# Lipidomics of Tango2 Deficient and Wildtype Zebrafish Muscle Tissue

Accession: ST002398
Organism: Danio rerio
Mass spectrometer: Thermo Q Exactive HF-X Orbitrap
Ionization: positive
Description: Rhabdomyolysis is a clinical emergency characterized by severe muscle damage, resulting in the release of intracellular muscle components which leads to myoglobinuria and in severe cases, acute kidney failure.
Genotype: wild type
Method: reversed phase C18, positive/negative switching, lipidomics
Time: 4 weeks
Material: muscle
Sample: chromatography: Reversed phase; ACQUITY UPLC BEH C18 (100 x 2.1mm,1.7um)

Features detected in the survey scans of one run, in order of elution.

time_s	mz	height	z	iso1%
673	1552.1329	4.5e6	-	-
673	269.2265	4.1e6	-	-
674	665.5122	2.5e7	1	41
674	790.5758	2.3e7	-	-
674	811.6732	2.2e7	1	59
674	676.5529	1.8e7	1	52
674	799.6399	1.5e7	-	-
674	627.4969	1.1e7	1	32
674	650.5357	9.7e6	-	-
674	387.2897	8.9e6	-	-
674	671.5610	8.6e6	-	-
674	1548.1293	8.1e6	1	81
674	377.2690	5.1e6	-	-
674	445.3679	4.9e6	-	-
674	680.6184	4.5e6	-	-
674	1547.1270	4.3e6	-	-
674	1267.8259	3.9e6	-	-
674	1353.3724	3.5e6	1	69
674	649.5591	3.3e6	-	-
674	867.6586	3.0e6	-	-
674	990.9438	2.8e6	-	-
674	243.2876	2.6e6	-	-
674	691.5268	2.6e6	-	-
675	339.2895	5.4e7	-	-
675	549.4883	3.8e7	1	40
675	834.6391	3.6e7	1	55
675	826.6327	3.6e7	1	51
675	392.2926	1.7e7	1	23
675	641.5508	1.6e7	1	52
675	361.2741	1.5e7	1	33
675	617.5504	1.3e7	1	48
675	589.4809	1.2e7	1	44
675	554.5510	1.1e7	1	32
675	584.5257	1.1e7	1	36
675	1504.1140	8.7e6	-	-
675	523.4725	8.0e6	-	-
675	984.8807	7.5e6	-	-
675	817.6792	7.0e6	1	46
675	536.5408	7.0e6	-	-
675	1512.1304	5.8e6	-	-
